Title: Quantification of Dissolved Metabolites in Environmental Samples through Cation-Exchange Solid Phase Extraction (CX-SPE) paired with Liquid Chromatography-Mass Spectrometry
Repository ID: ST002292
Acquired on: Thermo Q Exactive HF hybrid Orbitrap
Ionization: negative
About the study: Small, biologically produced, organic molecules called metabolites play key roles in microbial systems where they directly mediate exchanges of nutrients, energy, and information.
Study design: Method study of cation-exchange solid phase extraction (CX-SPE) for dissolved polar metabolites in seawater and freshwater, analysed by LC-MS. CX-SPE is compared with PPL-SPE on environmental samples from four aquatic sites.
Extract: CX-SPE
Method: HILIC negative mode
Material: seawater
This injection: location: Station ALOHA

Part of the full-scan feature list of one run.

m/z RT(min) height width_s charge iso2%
255.100 9.71 1.0e5 6 - -
112.039 9.71 1.0e5 6 - -
227.105 9.71 9.7e4 7 - -
112.051 9.71 9.6e4 8 - -
226.073 9.71 9.4e4 4 - -
137.046 9.71 9.3e4 6 - -
141.030 9.71 9.1e4 4 - -
241.085 9.71 9.0e4 4 - -
115.050 9.71 9.0e4 6 - -
100.003 9.71 8.5e4 8 - -
93.018 9.71 8.3e4 5 - -
180.077 9.71 8.3e4 3 - -
116.034 9.71 8.0e4 6 - -
126.904 9.71 8.0e4 7 - -
150.030 9.71 7.9e4 6 - -
98.035 9.71 7.8e4 5 - -
244.084 9.71 7.4e4 6 - -
177.041 9.71 7.1e4 5 - -
153.030 9.71 6.8e4 22 - -
63.991 9.71 6.7e4 6 - -
252.101 9.71 6.6e4 7 - -
123.067 9.71 6.2e4 17 - -
74.961 9.71 6.1e4 8 - -
112.014 9.71 6.0e4 5 - -
229.072 9.71 5.5e4 23 - -
181.073 9.71 5.5e4 15 - -
215.068 9.71 5.1e4 19 - -
151.062 9.72 1.6e5 4 - -
201.089 9.72 1.4e5 3 - -
355.099 9.72 9.3e4 49 - -
88.987 9.72 9.0e4 4 - -
223.074 9.72 8.6e4 6 - -
242.104 9.72 8.2e4 5 - -
224.094 9.72 7.4e4 11 - -
61.010 9.72 4.5e4 11 - -
182.993 9.74 7.0e4 15 - -
164.035 9.74 5.0e4 64 - -
118.014 9.78 2.0e5 10 - -
61.115 9.80 1.6e5 22 - -
193.050 9.80 9.7e4 13 - -
348.870 9.80 5.3e4 57 - -
199.007 9.81 3.8e5 5 - -
123.055 9.81 3.5e5 19 - -
124.051 9.81 3.5e5 10 - -
200.094 9.81 3.5e5 5 - -
177.078 9.81 3.3e5 5 - -
202.073 9.81 3.1e5 5 - -
108.019 9.81 2.8e5 5 - -
98.024 9.81 2.7e5 123 - -
190.073 9.81 2.5e5 5 - -
216.089 9.81 2.2e5 5 - -
185.083 9.81 2.0e5 5 - -
210.078 9.81 1.7e5 5 - -
137.035 9.81 1.7e5 5 - -
152.046 9.81 1.7e5 5 - -
113.035 9.81 1.6e5 7 - -
158.046 9.81 1.6e5 5 - -
272.019 9.81 1.6e5 112 - -
228.089 9.81 1.6e5 5 - -
191.094 9.81 1.5e5 5 - -
85.998 9.81 1.5e5 5 - -
203.093 9.81 1.5e5 10 - -
156.056 9.81 1.5e5 5 - -
174.067 9.81 1.5e5 5 - -
67.029 9.81 1.3e5 14 - -
87.008 9.81 1.3e5 149 - -
84.019 9.81 1.3e5 6 - -
116.024 9.81 1.3e5 5 - -
183.067 9.81 1.3e5 8 - -
191.057 9.81 1.3e5 15 - -
188.057 9.81 1.2e5 4 - -
162.078 9.81 1.2e5 8 - -
110.043 9.81 1.1e5 5 - -
243.100 9.81 1.0e5 6 - -
104.024 9.81 1.0e5 6 - -
110.024 9.81 9.8e4 20 - -
229.084 9.81 9.5e4 5 - -
237.089 9.81 9.4e4 6 - -
217.084 9.81 9.4e4 4 - -
159.030 9.81 9.3e4 6 - -
232.084 9.81 9.2e4 6 - -
115.029 9.81 9.0e4 6 - -
346.872 9.81 8.8e4 22 - -
150.030 9.81 8.7e4 6 - -
123.019 9.81 8.4e4 10 - -
223.074 9.81 8.3e4 8 - -
192.089 9.81 8.2e4 7 - -
148.062 9.81 8.0e4 5 - -
176.046 9.81 7.7e4 15 - -
269.116 9.81 7.7e4 10 - -
259.096 9.81 7.5e4 6 - -
199.062 9.81 7.3e4 6 - -
203.057 9.81 6.5e4 12 - -
152.082 9.81 6.1e4 5 - -
113.060 9.81 5.9e4 22 - -
246.100 9.81 5.8e4 7 - -
137.082 9.81 5.4e4 5 - -
206.068 9.81 5.2e4 9 - -
296.127 9.81 4.8e4 5 - -
195.067 9.81 4.6e4 9 - -
256.095 9.81 4.5e4 7 - -
216.992 9.81 4.4e4 10 - -
146.072 9.83 3.3e5 5 - -
110.035 9.83 3.2e5 6 - -
172.062 9.83 2.9e5 5 - -
198.078 9.83 2.8e5 5 - -
144.056 9.83 2.7e5 5 - -
93.008 9.83 2.6e5 5 - -
149.046 9.83 2.5e5 7 - -
184.062 9.83 2.5e5 5 - -
121.040 9.83 2.4e5 5 - -
119.024 9.83 2.4e5 5 - -
133.040 9.83 2.2e5 5 - -
160.051 9.83 2.0e5 7 - -
65.997 9.83 2.0e5 6 - -
89.013 9.83 1.8e5 4 - -
160.062 9.83 1.8e5 5 - -
173.046 9.83 1.7e5 20 - -
178.062 9.83 1.7e5 5 - -
161.083 9.83 1.7e5 5 - -
146.035 9.83 1.6e5 6 - -
119.060 9.83 1.3e5 5 - -
164.046 9.83 1.3e5 5 - -
215.105 9.83 1.2e5 5 - -
254.116 9.83 1.2e5 5 - -
139.050 9.83 1.2e5 5 - -
193.073 9.83 1.1e5 5 - -
199.073 9.83 1.1e5 6 - -
149.083 9.83 1.1e5 5 - -
188.094 9.83 1.1e5 4 - -
239.105 9.83 1.1e5 6 - -
94.004 9.83 1.0e5 5 - -
241.085 9.83 1.0e5 5 - -
200.058 9.83 1.0e5 7 - -
219.089 9.83 9.9e4 6 - -
69.008 9.83 9.7e4 5 - -
181.991 9.83 9.3e4 5 - -
242.105 9.83 8.8e4 7 - -
151.051 9.83 8.5e4 5 - -
158.035 9.83 8.5e4 6 - -
185.046 9.83 8.5e4 7 - -
142.040 9.83 8.4e4 8 - -
126.030 9.83 8.2e4 5 - -
197.083 9.83 7.9e4 8 - -
168.077 9.83 7.0e4 8 - -
187.073 9.83 6.9e4 5 - -
138.981 9.83 6.9e4 11 - -
117.045 9.83 6.7e4 11 - -
227.173 9.83 6.6e4 39 - -
251.105 9.83 6.6e4 15 - -
162.030 9.83 6.4e4 7 - -
188.082 9.83 6.2e4 6 - -
258.100 9.83 6.1e4 7 - -
207.089 9.83 5.9e4 7 - -
172.051 9.83 5.9e4 5 - -
112.014 9.83 5.7e4 12 - -
176.094 9.83 5.5e4 6 - -
222.078 9.83 5.3e4 6 - -
240.100 9.83 5.3e4 6 - -
94.963 9.83 4.7e4 10 - -
61.027 9.85 7.5e4 13 - -
61.036 9.86 6.4e4 10 - -
127.025 9.86 4.5e4 8 - -
270.996 9.88 2.0e5 11 - -
152.035 9.88 5.1e4 24 - -
339.905 9.89 6.9e4 68 - -
108.044 9.89 6.6e4 19 - -
87.019 9.92 1.9e5 10 - -
207.030 9.92 1.0e5 10 - -
78.973 9.92 5.2e4 119 - -
87.044 9.94 2.2e5 251 - -
114.935 9.94 1.6e5 46 - -
163.039 9.96 6.1e4 15 - -
61.004 9.96 5.6e4 39 - -
184.001 9.97 8.1e4 13 - -
61.027 9.99 6.9e4 17 - -
210.008 10.00 5.6e4 8 - -
228.070 10.02 4.7e4 24 - -
227.169 10.03 5.0e4 22 - -
229.029 10.05 1.1e5 26 - -
190.976 10.05 5.5e4 10 - -
177.991 10.07 7.7e4 12 - -
340.944 10.07 7.2e4 9 - -
61.017 10.08 1.6e5 7 - -
118.050 10.13 2.4e5 11 - -
123.901 10.13 2.1e5 470 - -
337.907 10.13 1.4e5 73 - -
132.867 10.13 8.6e4 68 - -
116.934 10.13 7.3e4 50 - -
131.045 10.13 4.6e4 24 - -
173.082 10.14 3.3e5 10 - -
184.991 10.16 7.1e4 12 - -
441.101 10.16 5.4e4 8 - -
61.115 10.17 1.6e5 9 - -
212.019 10.17 9.1e4 19 - -
251.995 10.17 8.5e4 10 - -
94.963 10.17 4.9e4 8 - -
130.040 10.21 3.7e5 27 - -
163.039 10.21 1.0e5 10 - -
89.013 10.21 9.4e4 4 - -
158.046 10.21 6.7e4 26 - -
230.105 10.21 5.6e4 13 - -
84.027 10.21 4.8e4 92 - -
201.089 10.21 4.6e4 19 - -
197.083 10.21 4.5e4 4 - -
166.014 10.22 2.6e5 9 - -
172.062 10.22 1.3e5 17 - -
161.083 10.22 9.4e4 8 - -
153.981 10.22 5.2e4 11 - -
241.084 10.22 4.9e4 24 - -
207.030 10.24 2.1e5 10 - -
141.001 10.25 1.2e5 139 - -
191.035 10.27 1.3e5 8 - -
209.045 10.27 4.9e4 13 - -
147.044 10.29 1.3e5 8 - -
167.053 10.29 8.5e4 17 - -
84.044 10.29 4.6e4 9 - -
118.040 10.30 3.8e5 23 - -
78.966 10.30 2.0e5 203 - -
170.046 10.30 5.1e4 19 - -
155.035 10.30 4.8e4 11 - -
339.121 10.30 4.8e4 13 - -
537.213 10.30 4.7e4 35 - -
90.009 10.32 2.2e5 5 - -
93.008 10.32 1.6e5 21 - -
116.024 10.32 1.2e5 13 - -
160.051 10.32 1.2e5 6 - -
127.025 10.32 7.1e4 12 - -
200.002 10.32 6.0e4 15 - -
199.062 10.32 5.3e4 23 - -
203.002 10.32 5.2e4 10 - -
205.997 10.33 4.8e4 13 - -
94.040 10.33 4.7e4 9 - -
179.997 10.35 1.8e5 10 - -
79.956 10.37 2.4e5 61 - -
97.971 10.37 1.1e5 9 - -
307.065 10.40 8.4e4 8 - -
269.942 10.40 6.8e4 9 - -
130.027 10.40 6.6e4 16 - -
202.499 10.41 9.7e4 9 - -
201.015 10.41 4.5e4 11 - -
61.115 10.43 1.5e5 14 - -
212.875 10.43 4.4e4 52 - -
122.002 10.45 5.5e4 12 - -
242.105 10.45 4.4e4 51 - -
221.024 10.46 1.4e5 10 - -
101.023 10.46 8.8e4 148 - -
227.168 10.46 5.5e4 26 - -
202.002 10.49 7.0e4 15 - -
287.912 10.51 5.3e4 90 - -
122.035 10.54 2.8e5 28 - -
196.064 10.54 7.8e4 46 - -
76.003 10.54 7.6e4 3 - -
200.002 10.54 5.6e4 9 - -
148.062 10.54 4.5e4 29 - -
195.030 10.56 9.3e4 11 - -
61.027 10.56 7.1e4 36 - -
198.954 10.57 4.7e4 68 - -
167.053 10.59 9.8e4 34 - -
364.890 10.59 4.6e4 59 - -
223.003 10.61 1.9e5 9 - -
165.040 10.61 1.3e5 39 - -
125.899 10.61 8.3e4 18 - -
94.997 10.61 4.6e4 7 - -
128.034 10.65 6.1e4 22 - -
201.078 10.67 9.5e4 55 - -
115.029 10.67 6.8e4 9 - -
199.073 10.67 5.7e4 11 - -
182.047 10.67 5.2e4 4 - -
82.960 10.67 5.0e4 46 - -
210.059 10.68 1.4e5 32 - -
141.000 10.68 1.3e5 19 - -
76.003 10.68 6.1e4 13 - -
136.051 10.70 3.0e5 10 1 -
95.060 10.70 4.6e4 9 - -
61.115 10.73 1.7e5 27 - -
61.004 10.73 6.9e4 31 - -
155.009 10.73 6.8e4 9 - -
114.935 10.75 1.4e5 38 - -
155.059 10.75 1.4e5 32 - -
174.961 10.76 8.7e4 149 - -
212.130 10.76 7.3e4 12 - -
313.932 10.76 6.9e4 72 - -
225.999 10.78 1.6e5 10 - -
115.075 10.78 1.5e5 38 - -
135.044 10.78 8.9e4 10 - -
77.968 10.79 2.3e5 632 - -
212.017 10.79 7.5e4 48 - -
207.030 10.79 4.7e4 12 - -
183.004 10.79 4.7e4 13 - -
121.040 10.81 1.4e5 18 - -
161.083 10.81 9.7e4 11 - -
179.034 10.81 7.4e4 9 - -
229.084 10.81 5.4e4 14 - -
135.030 10.81 4.9e4 49 - -
94.963 10.81 4.8e4 16 - -
255.100 10.81 4.7e4 12 - -
199.062 10.81 4.7e4 45 - -
76.987 10.84 5.3e4 10 - -
88.039 10.86 1.4e5 14 - -
131.045 10.86 9.9e4 24 - -
176.082 10.87 6.9e4 22 - -
227.166 10.87 5.3e4 18 - -
71.013 10.89 3.3e5 16 - -
212.132 10.89 6.7e4 147 - -
202.997 10.89 4.9e4 15 - -
196.025 10.89 4.5e4 19 - -
91.058 10.91 3.5e5 14 - -
128.034 10.91 6.1e4 14 - -
117.045 10.91 4.6e4 22 - -
145.061 10.92 1.1e5 21 - -
61.027 10.92 7.0e4 32 - -
99.044 10.92 6.8e4 13 - -
61.115 10.94 1.3e5 10 - -
164.035 10.94 5.0e4 52 - -
156.943 10.95 1.7e5 62 - -
312.012 10.95 1.2e5 175 - -
61.017 10.95 1.1e5 15 - -
94.996 10.95 5.4e4 132 - -
235.954 10.97 1.4e5 198 - -
143.034 10.97 1.2e5 21 - -
95.975 11.00 1.1e5 43 - -
66.009 11.02 2.6e5 8 - -
120.019 11.02 7.9e4 29 - -
233.924 11.03 1.6e5 62 - -
136.936 11.03 6.1e4 53 - -
127.039 11.03 4.9e4 14 - -
207.992 11.05 2.8e5 11 - -
310.903 11.05 1.4e5 42 - -
199.007 11.06 8.7e4 20 - -
94.962 11.06 5.5e4 62 - -
61.004 11.06 4.9e4 16 - -
193.014 11.08 5.5e4 11 - -
61.006 11.08 4.4e4 17 - -
184.020 11.10 1.1e5 9 - -
184.991 11.10 4.7e4 13 - -
114.004 11.11 3.5e5 10 - -
200.986 11.13 2.6e5 17 - -
141.000 11.13 1.4e5 33 - -
227.168 11.13 5.6e4 29 - -
205.072 11.13 5.4e4 22 - -
218.105 11.13 4.5e4 19 - -
149.054 11.13 4.4e4 9 - -
138.019 11.14 2.1e5 158 - -
243.100 11.14 5.6e4 37 - -
203.489 11.21 8.5e4 12 - -
125.899 11.21 6.6e4 24 - -
178.062 11.21 6.6e4 23 - -
211.486 11.21 5.7e4 31 - -
108.995 11.21 4.6e4 79 - -
90.009 11.23 1.9e5 36 - -
61.115 11.23 1.6e5 11 - -
215.093 11.23 4.5e4 18 - -
225.089 11.24 8.4e4 9 - -
84.019 11.24 6.4e4 11 - -
156.996 11.24 5.2e4 22 - -
183.008 11.24 4.8e4 7 - -
118.040 11.26 3.7e5 10 - -
122.035 11.26 2.8e5 11 - -
96.984 11.26 2.2e5 464 - -
194.940 11.26 1.9e5 53 - -
292.892 11.26 1.1e5 43 - -
185.083 11.26 9.4e4 10 - -
153.030 11.26 7.5e4 7 - -
204.089 11.26 6.9e4 34 - -
61.027 11.26 6.0e4 43 - -
155.035 11.26 4.8e4 19 - -
211.074 11.26 4.5e4 40 - -
173.035 11.28 5.0e4 146 - -
131.035 11.29 3.8e5 18 - -
107.024 11.29 1.8e5 27 - -
195.008 11.29 9.3e4 9 - -
210.078 11.29 8.8e4 36 - -
110.043 11.29 7.5e4 8 - -
212.131 11.29 6.0e4 13 - -
79.029 11.29 4.5e4 8 - -
136.051 11.31 3.3e5 36 - -
94.029 11.31 1.3e5 171 - -
160.051 11.31 1.1e5 22 - -
61.003 11.31 6.3e4 8 - -
166.976 11.31 6.2e4 10 - -
180.030 11.31 5.7e4 12 - -
142.040 11.31 5.7e4 13 - -
135.019 11.31 5.1e4 34 - -
170.046 11.32 4.6e4 48 - -
114.935 11.36 1.2e5 15 - -
212.017 11.36 8.1e4 66 - -
125.006 11.39 4.7e4 9 - -
257.013 11.42 1.5e5 11 - -
373.023 11.42 1.2e5 22 - -
145.985 11.42 8.9e4 9 - -
90.009 11.44 1.6e5 12 - -
89.013 11.44 7.7e4 8 - -
350.045 11.44 5.3e4 20 - -
158.035 11.44 5.3e4 18 - -
267.073 11.47 7.4e4 39 - -
128.002 11.47 5.9e4 15 - -
139.031 11.47 5.2e4 21 - -
91.021 11.49 1.5e5 822 - -
339.201 11.49 4.8e4 166 - -
